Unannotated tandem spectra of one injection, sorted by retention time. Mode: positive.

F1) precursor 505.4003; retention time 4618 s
333.412,"5"
411.283,"9"
429.304,"4"
431.363,"8"
445.258,"22"
447.081,"27"
447.810,"11"
449.442,"5"
463.359,"6"
478.176,"5"
487.416,"100"
488.319,"28"
489.097,"6"
496.917,"18"

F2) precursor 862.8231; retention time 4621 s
563.612,"39"
605.530,"21"
649.391,"20"
693.519,"17"
716.887,"16"
802.721,"24"
803.733,"25"
819.238,"16"
826.942,"28"
827.891,"20"
831.008,"31"
844.572,"87"
845.655,"100"
853.584,"32"

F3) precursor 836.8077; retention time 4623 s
184.131,"15"
549.519,"16"
551.547,"31"
563.730,"18"
565.426,"21"
637.481,"15"
724.622,"16"
777.640,"100"
778.536,"28"
793.541,"30"
806.124,"16"
812.964,"22"
818.633,"52"
819.574,"59"

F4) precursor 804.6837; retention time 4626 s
184.046,"100"
185.059,"4"
786.700,"10"
787.722,"6"

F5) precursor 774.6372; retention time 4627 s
184.029,"100"
731.689,"3"
756.811,"7"

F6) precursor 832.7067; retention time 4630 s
183.950,"100"
185.056,"27"
186.107,"8"
355.058,"7"
814.444,"11"
815.378,"5"

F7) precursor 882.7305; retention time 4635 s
183.994,"100"
581.335,"3"
599.583,"18"
600.640,"13"
625.688,"10"
699.762,"3"
822.875,"4"
823.858,"15"
825.904,"3"
848.558,"3"
864.231,"8"
864.901,"9"
865.793,"3"

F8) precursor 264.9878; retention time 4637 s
221.992,"8"
222.976,"100"
223.978,"46"
224.978,"16"
241.987,"3"
247.972,"4"
264.987,"51"

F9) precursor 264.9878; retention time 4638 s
137.116,"6"
177.157,"5"
181.118,"7"
204.203,"4"
205.123,"21"
205.957,"5"
207.091,"9"
219.148,"10"
219.993,"4"
223.200,"4"
237.222,"7"
246.248,"10"
247.195,"100"
248.127,"5"

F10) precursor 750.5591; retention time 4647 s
184.073,"100"
185.077,"20"
186.077,"5"
315.904,"3"
316.904,"6"
398.993,"5"
399.996,"5"
400.997,"11"

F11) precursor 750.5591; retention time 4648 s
183.973,"100"
387.440,"12"
494.468,"11"
511.616,"15"
515.681,"12"
690.631,"16"
691.977,"78"
706.722,"14"
707.620,"24"
714.240,"30"
731.820,"31"
732.673,"45"
733.679,"20"
740.893,"13"

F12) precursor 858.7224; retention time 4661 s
184.027,"100"
185.033,"23"
186.105,"7"
840.693,"12"
841.621,"8"

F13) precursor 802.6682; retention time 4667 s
183.977,"100"
184.945,"4"
785.070,"5"

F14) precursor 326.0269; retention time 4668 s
222.993,"3"
223.978,"9"
224.978,"46"
266.005,"40"
266.989,"100"

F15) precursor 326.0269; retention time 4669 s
265.044,"7"
265.959,"100"
266.984,"36"
307.240,"7"
308.252,"6"
309.259,"4"

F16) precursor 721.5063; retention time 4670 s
184.007,"100"
185.062,"10"
505.441,"7"
519.442,"7"
580.332,"8"
594.535,"8"
595.581,"14"
661.338,"22"
663.268,"8"
678.640,"7"
689.417,"6"
703.282,"65"
704.289,"13"
712.616,"20"

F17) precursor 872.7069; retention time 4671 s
184.039,"100"
464.516,"7"
492.448,"7"
575.592,"12"
577.677,"7"
599.652,"7"
687.817,"12"
813.147,"17"
814.153,"10"
836.508,"5"
837.884,"11"
854.036,"11"
854.748,"17"
855.736,"48"

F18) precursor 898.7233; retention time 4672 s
184.059,"43"
599.594,"28"
601.530,"23"
619.551,"8"
800.935,"9"
835.806,"6"
840.462,"14"
862.244,"6"
863.935,"9"
871.198,"7"
873.825,"13"
880.126,"14"
880.934,"32"
881.843,"100"

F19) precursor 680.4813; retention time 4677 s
546.477,"17"
551.907,"17"
568.469,"13"
576.533,"12"
604.347,"12"
621.688,"30"
622.590,"24"
624.528,"68"
635.717,"25"
642.537,"14"
662.285,"100"
662.967,"32"
663.607,"50"
670.896,"20"

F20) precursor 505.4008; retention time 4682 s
123.108,"5"
333.289,"5"
416.931,"5"
429.271,"5"
431.380,"6"
445.246,"35"
447.177,"25"
459.314,"5"
473.110,"6"
487.399,"100"
488.277,"47"
489.339,"5"
496.310,"6"
497.054,"4"

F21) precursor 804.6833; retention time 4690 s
183.991,"100"
184.882,"5"
185.990,"3"
566.488,"4"
591.342,"4"
745.621,"4"
786.583,"4"
787.618,"3"

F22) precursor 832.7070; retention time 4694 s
183.965,"100"
185.047,"25"
186.045,"6"
281.111,"3"
355.094,"7"
547.549,"4"
576.439,"3"
772.875,"6"
774.385,"4"
815.146,"8"
823.190,"3"

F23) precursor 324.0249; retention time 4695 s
263.956,"100"
264.990,"44"
270.159,"3"
277.247,"5"
281.196,"5"
282.115,"4"
291.184,"6"
296.229,"4"
305.336,"32"
306.214,"18"

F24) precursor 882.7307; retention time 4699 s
183.971,"100"
599.598,"19"
600.576,"9"
616.614,"7"
625.677,"7"
626.630,"5"
797.857,"4"
822.561,"8"
823.909,"10"
825.115,"3"
864.693,"10"
865.849,"3"

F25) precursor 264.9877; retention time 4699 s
221.993,"7"
222.977,"100"
223.978,"59"
224.979,"24"
247.972,"4"
264.987,"50"

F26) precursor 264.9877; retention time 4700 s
109.117,"6"
149.116,"7"
163.182,"4"
174.085,"4"
181.054,"22"
205.144,"16"
205.997,"10"
207.041,"13"
209.084,"5"
223.208,"8"
229.178,"13"
246.102,"8"
247.195,"100"
248.120,"8"

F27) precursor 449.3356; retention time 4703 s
179.056,"8"
290.360,"19"
291.145,"13"
308.202,"9"
347.187,"8"
349.264,"8"
389.211,"35"
390.230,"18"
391.114,"35"
392.250,"10"
406.157,"10"
407.147,"20"
431.344,"100"
432.462,"34"

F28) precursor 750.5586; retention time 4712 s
184.073,"100"
185.077,"21"
186.078,"8"
361.275,"4"
387.288,"8"
398.994,"8"
399.996,"8"
400.997,"17"

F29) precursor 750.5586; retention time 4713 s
184.040,"56"
185.036,"25"
364.299,"10"
390.333,"32"
620.244,"12"
652.012,"12"
665.474,"10"
679.469,"12"
690.219,"48"
692.029,"48"
707.263,"18"
732.391,"100"
733.472,"12"
740.935,"29"

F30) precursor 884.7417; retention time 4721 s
183.998,"100"
185.014,"8"
186.045,"6"
504.411,"12"
599.645,"8"
600.703,"6"
602.524,"9"
627.711,"6"
628.759,"13"
824.700,"16"
825.894,"8"
826.951,"7"
866.562,"23"
867.540,"41"

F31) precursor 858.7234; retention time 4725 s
183.978,"100"
185.007,"21"
185.998,"9"
798.722,"6"
800.370,"5"
840.593,"15"
841.566,"17"

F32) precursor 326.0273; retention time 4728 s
223.978,"7"
224.979,"32"
266.005,"42"
266.989,"100"

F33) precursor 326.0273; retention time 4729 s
233.226,"5"
265.049,"12"
265.965,"100"
266.943,"38"
307.226,"6"
308.220,"9"
309.183,"5"

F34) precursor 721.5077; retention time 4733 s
184.014,"100"
465.228,"9"
580.324,"12"
594.591,"9"
595.309,"14"
650.680,"8"
658.643,"8"
661.514,"18"
677.220,"14"
690.405,"21"
693.881,"10"
702.811,"24"
703.667,"31"
704.533,"19"

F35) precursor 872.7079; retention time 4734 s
184.036,"100"
493.385,"5"
575.631,"6"
599.605,"12"
687.865,"6"
727.281,"4"
749.296,"4"
810.881,"6"
812.654,"9"
813.685,"5"
836.866,"5"
837.850,"6"
854.535,"11"
855.655,"41"

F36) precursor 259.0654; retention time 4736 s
121.054,"9"
156.880,"6"
175.164,"7"
185.108,"7"
199.174,"32"
200.061,"12"
201.186,"9"
214.051,"6"
216.197,"6"
217.103,"26"
223.274,"6"
241.099,"86"
242.151,"29"
259.064,"100"

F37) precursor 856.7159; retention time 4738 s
184.013,"100"

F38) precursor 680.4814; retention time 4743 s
396.339,"13"
510.423,"15"
534.488,"17"
556.627,"11"
568.207,"11"
584.322,"13"
593.268,"12"
608.465,"34"
618.284,"19"
620.232,"49"
624.180,"66"
644.094,"14"
662.383,"100"
663.427,"98"

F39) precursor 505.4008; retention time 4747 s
419.176,"9"
420.871,"7"
428.333,"6"
443.495,"7"
445.179,"34"
447.262,"15"
459.500,"9"
462.356,"6"
463.229,"10"
469.349,"6"
487.533,"88"
488.355,"31"
496.881,"20"
505.407,"100"

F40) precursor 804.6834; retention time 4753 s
183.958,"100"
184.923,"6"
591.514,"6"
744.547,"4"
745.664,"3"
762.269,"4"
786.616,"4"
787.639,"6"

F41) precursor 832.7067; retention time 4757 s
184.019,"100"
185.132,"38"
186.109,"6"
355.214,"10"
706.578,"3"
724.723,"3"
773.838,"4"
776.211,"3"
814.584,"7"
815.640,"11"

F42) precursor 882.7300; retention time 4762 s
184.009,"100"
577.619,"5"
599.560,"14"
600.631,"18"
614.577,"3"
616.552,"3"
625.783,"5"
626.664,"6"
697.418,"4"
822.742,"10"
823.807,"24"
847.062,"4"
864.280,"6"
865.208,"6"

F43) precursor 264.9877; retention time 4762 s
221.992,"7"
222.976,"100"
223.978,"46"
224.979,"15"
247.972,"4"
264.987,"51"

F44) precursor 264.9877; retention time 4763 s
135.157,"7"
139.075,"9"
149.192,"6"
155.030,"7"
163.081,"8"
165.170,"11"
205.199,"13"
207.053,"19"
208.189,"7"
222.241,"9"
223.089,"40"
246.202,"14"
247.237,"100"
248.085,"17"

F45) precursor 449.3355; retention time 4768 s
141.129,"14"
178.998,"9"
290.333,"20"
291.134,"11"
389.140,"71"
390.116,"14"
391.091,"73"
393.157,"11"
406.059,"13"
407.227,"10"
408.171,"15"
431.399,"100"
432.418,"24"
440.463,"19"

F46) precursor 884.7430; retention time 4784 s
184.034,"100"
478.416,"7"
504.512,"5"
601.620,"6"
602.453,"5"
627.825,"8"
698.169,"5"
799.845,"5"
824.608,"12"
826.091,"10"
826.757,"5"
866.419,"44"
867.206,"20"
867.862,"6"

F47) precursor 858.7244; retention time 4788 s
184.029,"100"
185.048,"21"
186.152,"6"
840.491,"12"
841.717,"13"

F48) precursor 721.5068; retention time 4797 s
184.074,"100"
185.039,"7"
521.460,"10"
569.872,"8"
595.528,"26"
661.263,"16"
663.403,"11"
675.704,"7"
677.471,"16"
689.613,"10"
693.339,"8"
703.053,"46"
703.923,"26"
704.706,"16"

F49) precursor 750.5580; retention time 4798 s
184.073,"100"
185.077,"20"
186.077,"9"
361.272,"3"
387.287,"7"
398.994,"8"
399.995,"9"
400.996,"18"

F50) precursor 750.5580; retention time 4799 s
184.043,"100"
185.124,"17"
364.351,"12"
390.338,"23"
535.706,"17"
565.774,"15"
603.144,"11"
626.684,"10"
690.390,"22"
692.051,"41"
692.661,"16"
707.696,"41"
731.928,"27"
732.664,"45"

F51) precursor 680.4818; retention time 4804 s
399.742,"21"
408.445,"27"
486.348,"21"
584.324,"21"
620.298,"54"
621.105,"35"
623.844,"25"
624.776,"31"
638.568,"24"
644.453,"19"
650.016,"22"
661.624,"46"
662.523,"67"
663.599,"100"

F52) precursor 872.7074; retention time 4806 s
183.958,"100"
464.434,"7"
490.564,"8"
492.440,"7"
575.642,"7"
599.535,"19"
616.670,"8"
687.735,"14"
813.759,"16"
837.526,"8"
854.050,"7"
855.038,"23"
855.742,"47"
856.512,"12"

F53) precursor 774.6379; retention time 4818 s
184.005,"100"
714.436,"4"
731.799,"5"
756.658,"7"
757.569,"3"

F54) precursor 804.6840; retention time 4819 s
183.978,"100"
185.129,"6"
186.074,"3"
663.637,"4"
744.670,"6"
745.600,"4"
786.673,"9"
787.555,"4"

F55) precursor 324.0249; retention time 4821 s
123.130,"7"
211.137,"8"
222.125,"5"
238.240,"5"
263.119,"5"
264.018,"100"
265.024,"43"
266.284,"5"
268.225,"6"
282.121,"4"
295.358,"5"
305.352,"41"
306.314,"39"
307.345,"7"

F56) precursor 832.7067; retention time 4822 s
184.009,"100"
185.086,"21"
186.059,"7"
355.195,"6"
576.855,"5"
745.610,"4"
769.694,"3"
772.643,"11"
773.734,"5"
814.606,"16"
815.681,"11"
816.702,"3"

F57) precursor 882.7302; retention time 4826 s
184.003,"100"
599.513,"10"
600.607,"11"
614.630,"6"
625.684,"5"
626.410,"8"
788.502,"4"
797.846,"4"
822.701,"12"
823.760,"25"
824.591,"3"
864.324,"4"
864.995,"12"

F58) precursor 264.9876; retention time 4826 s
221.993,"7"
222.976,"100"
223.978,"54"
224.979,"19"
264.987,"51"

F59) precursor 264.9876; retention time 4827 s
153.117,"11"
163.111,"8"
181.002,"11"
190.926,"7"
204.086,"8"
204.992,"18"
207.044,"7"
209.125,"9"
219.120,"14"
223.071,"11"
229.221,"11"
246.117,"12"
247.150,"100"
248.025,"29"

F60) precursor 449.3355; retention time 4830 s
141.110,"18"
267.079,"8"
290.283,"18"
291.169,"14"
364.017,"14"
388.061,"11"
389.048,"42"
390.142,"27"
391.065,"53"
392.234,"22"
406.206,"14"
413.378,"10"
431.273,"100"
432.248,"32"

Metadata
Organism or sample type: Homo sapiens
Acquired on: LTQ Orbitrap Velos
Time: 48 h
Material: cultured lung cells, lipid extract
Extract: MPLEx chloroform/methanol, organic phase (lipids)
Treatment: mock infection
Strain: Calu-3
Method: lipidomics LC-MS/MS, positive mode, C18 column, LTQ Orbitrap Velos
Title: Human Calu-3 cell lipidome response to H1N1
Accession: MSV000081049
